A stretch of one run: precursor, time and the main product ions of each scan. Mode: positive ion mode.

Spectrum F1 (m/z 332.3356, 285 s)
(332.3324 100)
(240.2722 21)
(200.8560 12)
(309.2135 11)
(285.1764 10)
(291.1684 10)
(121.0141 9)
(249.9143 8)
(313.9024 8)
(330.3440 5)
(330.2470 5)

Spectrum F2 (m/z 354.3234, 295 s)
(331.3061 100)
(354.3221 49)
(77.0066 33)
(332.3087 21)
(115.9669 18)
(295.2815 16)
(349.3134 15)
(255.2118 15)
(147.0818 14)
(129.0783 13)
(113.0796 12)
(125.1356 12)
(313.3008 11)
(77.0436 11)
(175.1547 10)
(314.2875 10)
(151.1414 10)
(331.2602 10)
(333.3048 10)
(117.0630 10)
(292.1278 10)
(350.3111 10)

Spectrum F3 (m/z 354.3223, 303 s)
(331.3009 100)
(354.3229 39)
(349.3125 37)
(313.2914 22)
(77.0058 17)
(117.0738 15)
(335.3100 15)
(147.0846 14)
(268.2461 14)
(332.3224 11)
(314.3071 11)
(111.0642 11)
(113.0793 11)
(332.2772 10)
(225.0729 10)
(164.1135 9)
(157.0958 9)
(332.3072 9)
(167.0903 9)
(296.8782 8)
(99.0630 8)
(179.1805 8)

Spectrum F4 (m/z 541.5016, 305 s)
(541.4987 100)
(525.3463 14)
(538.4281 13)
(331.3069 13)
(252.2884 11)
(318.2198 11)
(289.1840 11)
(481.0221 11)
(358.1223 10)
(197.0159 10)
(176.9869 10)
(202.1326 10)
(414.8241 10)
(261.0823 9)
(312.1075 9)
(403.2845 9)
(257.0589 8)
(331.2572 8)
(241.2223 8)
(269.2977 6)
(483.3790 6)
(483.8502 6)

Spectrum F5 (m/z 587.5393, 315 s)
(299.1483 100)
(211.2042 51)
(179.1148 41)
(246.0067 40)
(211.0354 38)
(503.7405 37)
(504.2591 37)
(445.1603 35)
(389.9502 34)
(460.1001 33)
(188.9088 31)
(177.1231 30)
(375.1849 30)
(264.1633 29)
(195.0650 28)
(140.0254 27)
(418.1059 27)
(584.4747 27)
(345.2333 26)
(585.4064 26)
(496.8368 24)
(542.1157 24)

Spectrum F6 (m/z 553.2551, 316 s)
(553.2567 100)
(550.6407 58)
(513.2943 19)
(551.6270 19)
(239.1653 17)
(263.1888 15)
(530.2969 14)
(551.3811 13)
(499.1474 12)
(173.0061 12)
(500.1259 11)
(330.8108 11)
(189.0230 10)
(275.1284 10)
(167.0098 10)
(361.1444 9)
(340.7805 9)
(492.2625 9)
(493.3765 9)
(535.3785 9)
(325.2612 9)
(220.8663 8)

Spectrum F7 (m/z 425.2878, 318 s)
(425.2901 100)
(337.2003 14)
(391.3705 12)
(405.8296 9)
(338.8775 9)
(405.3429 7)
(209.1093 7)
(419.7794 7)
(313.2513 7)
(82.9489 7)
(378.9185 7)
(200.0680 6)
(387.3298 6)
(253.1107 6)
(392.1697 6)
(346.7945 5)
(116.9731 5)
(335.1771 5)
(377.3379 5)
(280.2387 5)
(379.3633 5)
(296.0821 4)

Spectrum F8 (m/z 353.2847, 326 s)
(331.3022 100)
(351.2545 26)
(160.9917 23)
(199.0005 22)
(331.1822 22)
(313.2883 21)
(283.1725 20)
(97.1043 18)
(218.0229 18)
(78.0041 16)
(155.0184 16)
(267.1895 15)
(117.0762 14)
(193.0228 14)
(213.0297 14)
(250.2623 14)
(251.2388 14)
(148.9787 13)
(187.0282 13)
(219.1976 13)
(314.2165 13)
(315.1554 13)

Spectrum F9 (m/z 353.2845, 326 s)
(331.3079 100)
(313.2961 41)
(295.2881 27)
(169.9794 24)
(313.1756 23)
(349.2000 23)
(351.1918 23)
(351.2526 22)
(113.0784 19)
(163.1171 18)
(80.9449 17)
(349.3137 16)
(147.0889 16)
(216.8770 16)
(269.9533 16)
(167.1709 15)
(169.0323 15)
(174.9911 15)
(183.0717 15)
(187.0074 15)
(331.1808 15)
(149.0949 14)

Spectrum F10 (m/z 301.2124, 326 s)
(301.2101 100)
(276.2632 19)
(258.2552 14)
(83.0853 8)
(241.2529 7)
(256.2577 7)
(240.2371 6)
(202.8743 5)
(259.2071 5)
(239.2595 5)
(96.0901 4)

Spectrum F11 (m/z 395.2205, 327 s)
(331.1799 100)
(367.2003 89)
(349.1928 79)
(313.1649 50)
(372.2081 45)
(175.0062 40)
(351.1838 31)
(350.1878 21)
(189.0093 18)
(229.0744 17)
(333.1669 17)
(167.0377 16)
(198.9988 16)
(314.1702 16)
(369.1876 16)
(375.2081 15)
(187.0028 15)
(208.0388 14)
(315.1651 14)
(195.0642 13)
(263.0981 13)
(190.9990 13)

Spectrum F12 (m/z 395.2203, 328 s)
(331.1810 100)
(313.1685 87)
(367.1964 79)
(333.1725 48)
(372.2117 42)
(349.1852 42)
(314.1709 31)
(351.1868 28)
(158.9970 27)
(187.0290 25)
(189.0083 25)
(350.1895 24)
(315.1688 20)
(368.2068 20)
(173.0132 19)
(187.0055 19)
(332.1807 18)
(369.1975 18)
(169.0227 17)
(209.0873 17)
(353.2929 16)
(265.1018 16)

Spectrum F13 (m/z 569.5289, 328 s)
(569.5370 100)
(131.0883 11)
(566.5582 8)
(331.3038 7)
(317.2472 6)
(402.1353 5)
(507.8651 5)
(283.2759 4)
(154.0851 4)
(492.3741 4)
(282.2763 4)
(551.5171 4)
(77.0049 4)
(240.2318 4)
(313.0087 3)
(129.0757 3)
(143.0685 3)
(235.1313 3)
(127.0941 3)
(174.9933 3)
(339.1640 3)
(157.0905 3)

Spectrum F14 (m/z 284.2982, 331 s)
(284.2950 100)
(261.8977 21)
(263.8897 13)
(215.8900 13)
(233.9023 12)
(251.9032 9)
(184.9927 7)
(209.1863 7)
(277.9190 7)
(187.9982 7)
(217.8607 7)
(263.1303 6)
(208.8742 6)
(185.0113 6)
(213.0470 6)
(210.0302 5)
(135.1181 5)
(245.8452 5)
(230.8659 4)
(279.8899 4)
(174.8590 3)

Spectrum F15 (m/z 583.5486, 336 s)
(583.5469 100)
(565.5325 15)
(581.2764 14)
(77.0082 14)
(162.9081 14)
(475.9682 13)
(361.2373 13)
(491.7351 13)
(377.3464 12)
(528.0903 12)
(331.0872 12)
(565.4699 12)
(125.0989 11)
(81.0315 10)
(535.3033 10)
(563.8399 10)
(307.1248 10)
(499.8014 10)
(83.0859 10)
(299.1393 10)
(365.0894 10)
(475.6725 10)

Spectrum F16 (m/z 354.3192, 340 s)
(331.3035 100)
(313.2927 61)
(354.3197 53)
(77.0050 17)
(349.3190 16)
(81.0198 15)
(295.2963 13)
(131.0894 12)
(350.3177 12)
(99.0631 11)
(330.8303 11)
(343.2050 10)
(293.2622 10)
(149.0995 10)
(332.3068 10)
(147.0845 9)
(167.0342 9)
(296.2803 9)
(141.1109 9)
(274.8820 9)
(310.3415 9)
(335.2877 8)

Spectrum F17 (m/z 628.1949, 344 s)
(355.0699 100)
(371.1035 75)
(372.1013 46)
(223.0650 37)
(373.0977 36)
(281.0504 31)
(359.0315 31)
(357.0805 20)
(299.0669 20)
(341.0181 17)
(445.1288 15)
(224.0738 14)
(207.0299 13)
(342.7738 12)
(285.0150 11)
(343.0128 11)
(358.0677 11)
(342.0344 10)
(356.0731 9)
(361.0275 9)
(564.0601 9)
(119.9575 9)

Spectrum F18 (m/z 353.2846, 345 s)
(353.2842 100)
(331.3045 21)
(332.2974 10)
(95.0169 7)
(313.2871 6)
(351.1463 6)
(220.0838 5)
(260.0203 5)
(287.2057 5)
(123.0446 4)
(247.1520 4)
(331.2693 4)
(85.0975 4)
(351.2791 4)
(233.1539 4)
(99.0600 4)
(159.1229 4)
(197.0790 4)
(77.0053 3)
(301.2647 3)
(351.3107 3)
(111.1172 3)

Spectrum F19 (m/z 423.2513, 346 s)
(377.2201 100)
(359.2078 66)
(341.2006 62)
(395.2263 50)
(173.0114 49)
(185.0105 39)
(379.2157 34)
(181.0543 28)
(378.2185 27)
(400.2369 24)
(360.2107 20)
(241.0752 18)
(341.1598 17)
(396.2389 17)
(361.2016 16)
(201.0042 16)
(199.0281 16)
(171.9953 15)
(235.1005 15)
(123.0397 13)
(421.2361 13)
(141.0916 12)

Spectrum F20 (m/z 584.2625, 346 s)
(299.1398 100)
(584.2626 44)
(286.1322 21)
(300.1431 19)
(297.1237 8)

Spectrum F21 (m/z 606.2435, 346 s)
(309.1214 100)
(606.2427 98)
(321.1215 59)
(277.1320 19)
(310.1268 18)
(308.1151 15)
(323.1004 12)
(533.2158 11)
(322.1265 11)
(263.1169 10)
(275.1170 10)
(264.1234 8)
(560.2399 6)
(561.2506 6)
(307.1075 5)
(291.1098 5)
(255.1118 5)
(278.1331 4)
(292.1145 4)

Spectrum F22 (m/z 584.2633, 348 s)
(299.1400 100)
(584.2631 48)
(286.1321 22)
(300.1437 22)
(287.1355 5)
(297.1233 5)

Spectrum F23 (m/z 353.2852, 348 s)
(353.2875 100)
(183.0616 6)
(351.1672 6)
(99.0641 6)
(182.0903 5)
(129.0731 5)
(332.3127 4)
(351.2700 4)
(81.0741 4)
(121.0616 4)
(338.3414 4)
(330.8857 4)
(323.0943 3)
(342.6934 3)
(231.1423 3)
(258.8613 3)
(288.0347 3)

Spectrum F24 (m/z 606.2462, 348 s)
(606.2454 100)
(309.1198 32)
(310.1253 17)
(321.1197 14)
(277.1282 11)
(308.1081 11)
(603.4634 9)
(533.2203 8)
(278.1368 7)
(561.2435 7)
(264.1208 6)
(275.1148 6)
(263.1172 5)
(297.1262 5)
(562.2399 5)
(291.1087 5)
(487.2210 5)
(560.2474 4)
(591.2336 4)
(194.1268 4)
(406.2303 4)
(323.1291 4)

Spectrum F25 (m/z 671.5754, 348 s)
(671.5708 100)
(303.2325 14)
(304.2305 4)
(137.1283 4)
(352.8015 4)
(430.1806 3)
(604.1509 3)
(195.1000 3)
(593.0520 3)
(669.3138 3)
(261.0521 3)
(537.2081 3)
(659.3326 3)
(162.9124 2)
(653.4627 2)
(669.1349 2)
(176.1580 2)
(313.1109 2)
(376.0505 2)
(452.1608 2)
(85.1001 2)
(307.1039 2)

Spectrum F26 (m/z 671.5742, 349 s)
(671.5721 100)
(304.2341 18)
(669.5024 15)
(303.2312 13)
(633.1796 11)
(571.0458 11)
(632.1983 10)
(345.1928 10)
(374.0263 9)
(633.1142 9)
(638.0214 9)
(175.1515 9)
(565.1426 9)
(233.1733 9)
(291.0560 9)
(603.3073 9)
(669.4086 9)
(352.7997 9)
(507.4012 9)
(457.6696 8)
(634.4492 8)
(391.1988 8)

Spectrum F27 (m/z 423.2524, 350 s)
(395.2341 100)
(377.2193 84)
(400.2332 67)
(359.2066 49)
(342.2047 44)
(401.2405 44)
(382.2210 32)
(341.1930 28)
(213.0335 24)
(199.0293 21)
(237.1087 20)
(396.2295 20)
(379.2155 19)
(397.2209 18)
(125.0234 18)
(185.0063 18)
(264.1092 17)
(187.0002 16)
(251.1283 15)
(338.1996 15)
(143.0006 14)
(187.0280 13)

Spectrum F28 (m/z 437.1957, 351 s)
(437.1931 100)
(314.1674 12)
(435.3030 10)
(255.0858 9)
(237.1105 9)
(291.1155 9)
(324.7523 8)
(339.9029 8)
(343.2565 7)
(399.3296 7)
(299.0760 7)
(327.8277 6)
(347.2232 6)
(357.1540 5)

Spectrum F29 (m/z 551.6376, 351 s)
(551.6346 100)
(527.1381 26)
(343.1967 15)
(229.1086 14)
(313.2856 14)
(488.7093 14)
(429.0130 13)
(355.2136 12)
(147.1220 12)
(549.3365 12)
(100.1111 12)
(165.9287 12)
(295.2292 12)
(379.0311 12)
(463.1310 11)
(483.1101 11)
(384.7375 10)
(468.6783 10)
(549.3827 10)
(179.1025 10)
(479.7238 10)
(495.4303 10)

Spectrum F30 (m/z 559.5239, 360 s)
(559.5197 100)
(530.3602 6)
(233.9216 6)
(257.2005 5)
(312.1266 5)
(196.8714 5)
(448.7471 5)
(225.1086 5)
(284.8162 5)
(297.3173 5)
(172.8941 5)
(239.1269 5)
(247.1762 4)
(373.9716 4)
(530.6780 4)
(190.9034 4)
(90.9765 4)
(342.7782 4)
(385.8387 4)
(557.4286 3)
(302.8227 3)
(481.5685 3)

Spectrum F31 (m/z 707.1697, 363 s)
(707.1734 100)
(373.1031 8)
(357.0742 7)
(431.0886 4)
(372.1125 3)
(298.0851 3)
(449.1093 3)
(190.9062 3)
(358.0648 3)
(446.7052 3)
(223.0599 3)
(705.4747 3)
(300.0812 3)
(447.1346 3)
(654.8889 3)
(702.7943 3)
(224.0651 2)
(148.0696 2)
(537.4587 2)
(225.0582 2)
(299.0682 2)
(430.1309 2)

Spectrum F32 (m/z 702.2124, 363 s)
(371.1090 100)
(355.0677 65)
(299.0610 57)
(429.0895 56)
(445.1273 54)
(281.0532 38)
(446.1283 37)
(285.0114 32)
(356.0696 28)
(284.8165 22)
(223.0650 22)
(297.0764 21)
(341.0209 20)
(357.0726 19)
(128.9400 18)
(207.0377 17)
(224.0631 16)
(373.1160 16)
(260.8411 16)
(356.1268 15)
(373.0881 15)
(385.8553 14)

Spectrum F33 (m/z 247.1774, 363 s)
(124.0878 100)
(206.1409 11)
(189.1133 7)
(107.9710 7)
(148.0863 7)
(245.1168 7)
(125.0741 7)
(227.8839 5)
(179.1054 4)

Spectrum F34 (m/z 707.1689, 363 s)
(707.1708 100)
(372.1114 5)
(373.0967 5)
(371.0983 5)
(357.0668 4)
(356.0707 3)
(299.0620 3)
(361.0172 3)
(216.9285 2)
(281.0525 2)
(449.1245 2)
(549.2998 2)
(373.2047 2)
(703.5004 2)
(373.0399 2)
(190.8991 2)
(284.8223 1)
(359.0140 1)
(492.9775 1)
(355.0697 1)
(431.0922 1)
(506.6709 1)

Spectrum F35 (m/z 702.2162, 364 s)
(355.0695 100)
(223.0605 53)
(371.0980 43)
(372.1100 36)
(445.1182 33)
(281.0518 32)
(430.0925 32)
(300.0657 30)
(431.0904 27)
(357.0720 26)
(373.0970 24)
(297.0787 22)
(359.0313 19)
(429.0872 18)
(226.0401 14)
(410.7632 13)
(267.0094 13)
(285.8038 13)
(356.0727 13)
(299.0604 12)
(651.1780 12)
(282.8253 12)

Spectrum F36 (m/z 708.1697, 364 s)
(708.1689 100)
(287.0052 11)
(431.0796 5)
(225.0712 4)
(326.0219 4)
(371.8166 4)
(662.4083 4)
(355.0738 4)
(190.8966 4)
(369.3613 4)
(553.4370 4)
(706.5082 4)
(320.3367 4)
(601.4526 4)
(206.8538 4)
(245.1429 4)
(251.0260 4)
(374.1115 4)
(664.9816 4)
(203.9755 3)
(147.1183 3)
(233.0742 3)

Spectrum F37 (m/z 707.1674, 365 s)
(707.1708 100)
(373.0990 16)
(357.0691 9)
(196.8669 7)
(361.0317 6)
(223.0639 6)
(537.2435 5)
(506.6740 5)
(694.6481 5)
(561.5196 5)
(371.8008 5)
(371.1134 5)
(371.1825 5)
(431.0601 5)
(612.5398 4)
(237.0311 4)
(224.0647 4)
(267.0021 4)
(341.0207 4)
(291.2328 4)
(337.1561 4)
(545.7344 4)

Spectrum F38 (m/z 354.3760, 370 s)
(187.9943 100)
(216.9321 85)
(212.9976 67)
(284.3013 65)
(325.1494 62)
(333.8293 62)
(273.1390 60)
(175.9612 58)
(179.9857 58)
(338.3423 58)
(193.1921 51)
(207.0956 45)
(306.1400 45)
(313.3359 45)
(232.7590 33)

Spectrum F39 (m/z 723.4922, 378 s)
(685.4362 100)
(686.4345 37)
(663.4567 12)
(607.3852 7)
(664.4674 5)
(687.4424 5)

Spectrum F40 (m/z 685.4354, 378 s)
(685.4361 100)
(506.6683 1)

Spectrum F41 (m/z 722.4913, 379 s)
(685.4371 100)
(686.4373 35)
(663.4535 20)
(607.3986 7)
(664.4551 7)
(551.3240 5)
(608.4022 4)
(439.2017 4)

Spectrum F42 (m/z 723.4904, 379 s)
(685.4356 100)
(686.4361 31)
(663.4510 12)
(664.4564 6)
(551.3303 5)
(687.4465 5)
(495.2605 4)

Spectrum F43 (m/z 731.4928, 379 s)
(687.4436 100)
(686.4377 73)
(688.4463 11)
(689.4418 10)
(299.9191 9)
(705.4457 8)
(360.0331 8)
(568.8524 8)
(711.5266 8)
(208.8811 7)
(80.9292 7)
(352.9180 7)
(444.7054 6)
(710.4824 6)
(692.9360 6)
(365.1355 6)
(514.8182 6)
(563.4644 6)
(592.4525 5)
(601.5550 5)
(617.0135 5)
(565.1595 5)

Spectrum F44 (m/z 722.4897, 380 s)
(685.4352 100)
(686.4420 31)
(663.4556 15)
(551.3278 9)
(664.4584 8)
(607.3882 6)
(608.4019 5)

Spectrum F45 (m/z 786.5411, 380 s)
(124.0868 100)
(663.4445 30)
(783.1931 25)
(122.0962 23)
(782.6086 19)
(184.0726 15)
(664.5174 12)
(132.0860 12)
(190.9055 12)
(552.3355 11)
(614.6857 11)
(292.8147 11)
(749.7968 11)
(547.0688 11)
(338.9436 10)
(597.9814 10)
(577.5054 10)
(303.8544 9)
(383.1390 9)
(620.5387 9)
(450.8274 9)
(336.8118 8)

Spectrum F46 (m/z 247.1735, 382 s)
(124.0868 100)
(206.1393 12)
(125.0892 11)
(149.0942 4)

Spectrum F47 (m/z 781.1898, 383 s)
(781.1862 100)
(371.0987 22)
(124.0876 12)
(372.1021 11)
(357.0730 10)
(373.1052 8)
(356.0668 8)
(313.2778 7)
(355.0655 7)
(429.0849 6)
(361.0293 6)
(300.0614 5)
(374.1001 5)
(225.0621 5)
(431.0881 5)
(779.2165 5)
(297.0859 5)
(295.1053 4)
(341.0198 4)
(122.0946 4)
(360.0383 4)
(391.1023 4)

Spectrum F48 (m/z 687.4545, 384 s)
(685.4363 100)

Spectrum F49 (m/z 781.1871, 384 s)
(781.1876 100)
(371.1030 11)
(373.1037 9)
(357.0702 7)
(431.0884 6)
(223.0640 5)
(446.1180 5)
(356.0706 5)
(445.1169 5)
(447.1217 4)
(503.1072 4)
(359.0307 4)
(299.0709 4)
(300.0586 3)
(504.0963 3)
(287.0070 3)
(372.1075 3)
(297.0767 3)
(374.0996 3)
(375.1012 3)
(505.1156 3)
(663.4468 3)

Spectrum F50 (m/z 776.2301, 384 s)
(355.0720 100)
(371.1017 84)
(372.1006 46)
(223.0644 45)
(445.1189 38)
(299.0652 33)
(281.0478 31)
(429.0926 27)
(356.0702 25)
(297.0852 21)
(342.0189 21)
(360.0297 19)
(446.1265 19)
(343.0984 16)
(373.0991 16)
(357.0693 15)
(432.0908 13)
(285.0151 13)
(327.0321 11)
(505.1041 10)
(167.0562 10)
(431.0880 10)

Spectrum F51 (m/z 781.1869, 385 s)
(781.1888 100)
(371.0997 15)
(355.0744 8)
(356.0674 8)
(448.1262 7)
(224.0613 7)
(357.0627 7)
(299.0671 6)
(281.0543 5)
(373.0850 5)
(124.0899 5)
(374.1135 5)
(223.0650 4)
(449.0995 4)
(447.1239 4)
(297.0804 4)
(358.0708 4)
(300.0573 4)
(176.0692 3)
(430.0868 3)
(505.1052 3)
(284.8082 3)

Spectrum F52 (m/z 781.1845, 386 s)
(781.1925 100)
(358.0727 9)
(355.0659 9)
(167.0559 8)
(371.1005 7)
(373.1043 7)
(483.4028 6)
(275.1198 6)
(82.9447 5)
(283.0477 5)
(375.0992 5)
(400.7391 5)
(356.0677 5)
(445.1215 5)
(569.6475 5)
(371.0211 4)
(284.8224 4)
(300.0584 4)
(315.0009 4)
(344.7616 4)
(359.9203 4)
(389.2333 4)

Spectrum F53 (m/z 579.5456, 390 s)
(579.5476 100)
(190.9021 60)
(80.9482 45)
(563.5494 29)
(248.8574 18)
(535.5163 15)
(342.7726 14)
(577.4353 14)
(577.3863 14)
(577.2990 11)
(323.3060 11)
(247.8821 11)
(369.7954 11)
(191.9013 10)
(296.2561 10)
(413.2750 9)
(238.9025 9)
(324.2828 9)
(576.3154 8)
(411.2254 8)
(107.9668 8)
(576.4190 8)

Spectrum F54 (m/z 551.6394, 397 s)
(298.3485 100)
(198.8669 55)
(549.3862 51)
(83.0893 46)
(120.9601 36)
(462.2497 36)
(462.9944 36)
(340.9263 34)
(244.9594 33)
(507.9994 33)
(218.9285 32)
(318.9381 32)
(252.1392 30)
(475.4992 30)
(271.8431 28)
(382.8380 28)
(478.2058 28)
(243.0582 27)
(245.0757 26)
(549.6071 26)
(279.2285 21)
(325.1286 20)

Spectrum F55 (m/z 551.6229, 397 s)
(531.9432 100)
(325.9017 96)
(190.9062 82)
(315.1842 69)
(378.1861 67)
(416.7394 67)
(338.2213 63)
(191.9027 61)
(218.9143 61)
(382.8390 61)
(381.2887 59)
(549.4409 55)
(549.5192 55)
(279.1183 53)
(342.7771 53)
(531.3990 53)
(162.9105 49)
(323.8632 45)
(549.3984 45)
(158.9592 43)
(275.1689 43)
(323.1116 43)

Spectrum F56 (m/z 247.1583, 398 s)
(124.0872 100)
(125.0899 13)
(80.9490 12)
(165.1154 10)
(235.8988 6)
(237.8909 5)
(83.0628 4)

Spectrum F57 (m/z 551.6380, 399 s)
(298.3443 100)
(80.9469 83)
(90.9767 54)
(172.1053 47)
(289.2414 41)
(196.8671 35)
(408.1732 35)
(322.1526 33)
(549.3605 32)
(148.9370 31)
(278.8062 29)
(317.8053 29)
(508.8994 28)
(238.1126 27)
(191.9009 26)
(216.9213 26)
(212.8148 25)
(493.2358 25)
(281.2933 24)
(342.7747 24)
(344.7767 24)
(388.6934 24)

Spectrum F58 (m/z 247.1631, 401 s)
(124.0881 100)
(206.1426 15)
(80.9493 15)
(125.0927 14)
(206.0921 4)

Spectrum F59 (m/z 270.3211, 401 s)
(270.3181 100)
(254.2558 13)
(186.2175 6)
(189.1124 5)

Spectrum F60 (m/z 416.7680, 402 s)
(80.9478 100)
(215.0259 12)
(414.2216 12)
(414.3089 10)
(177.0872 9)
(184.8975 9)
(192.8959 9)
(346.0193 8)
(90.9751 8)
(180.8749 8)
(162.9198 8)
(268.8164 8)
(379.1170 7)
(140.0673 7)
(248.8650 6)
(346.7824 6)
(141.9834 6)
(379.2607 5)
(187.9954 5)
(337.1793 5)
(415.1901 5)
(119.0816 4)

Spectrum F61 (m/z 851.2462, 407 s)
(355.0712 100)
(371.1029 81)
(445.1229 61)
(372.1020 28)
(281.0493 23)
(359.0322 22)
(373.0985 20)
(519.1414 19)
(356.0662 16)
(266.9939 16)
(446.1279 15)
(429.0849 14)
(360.0297 14)
(239.0904 13)
(357.0662 12)
(223.0592 11)
(447.1122 11)
(354.9865 11)
(431.0901 11)
(503.1087 11)
(295.0953 10)
(341.0127 10)

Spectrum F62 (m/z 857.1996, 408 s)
(855.2069 100)
(857.2087 57)
(355.0720 16)
(358.0699 13)
(448.1191 11)
(374.1041 9)
(242.8278 9)
(284.0430 8)
(541.2256 8)
(140.9041 7)
(254.9083 7)
(504.7590 7)
(258.8933 7)
(368.7890 7)
(525.0567 7)
(679.5449 7)
(344.0368 7)
(362.0256 7)
(540.6390 7)
(373.1334 6)
(447.1190 6)
(281.0554 6)

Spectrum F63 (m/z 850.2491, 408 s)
(355.0691 100)
(371.1022 79)
(372.1076 50)
(445.1230 46)
(357.0752 43)
(299.0620 39)
(356.0704 32)
(429.0925 29)
(373.0991 29)
(281.0515 26)
(297.0844 21)
(359.0242 20)
(446.1185 20)
(431.0894 18)
(223.0651 17)
(815.2215 14)
(430.0831 11)
(447.1090 11)
(185.0700 10)
(342.0129 10)
(519.1447 10)
(374.0916 9)

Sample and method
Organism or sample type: Homo sapiens
Mass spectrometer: maXis
Project: DrugMetabolism
Accession: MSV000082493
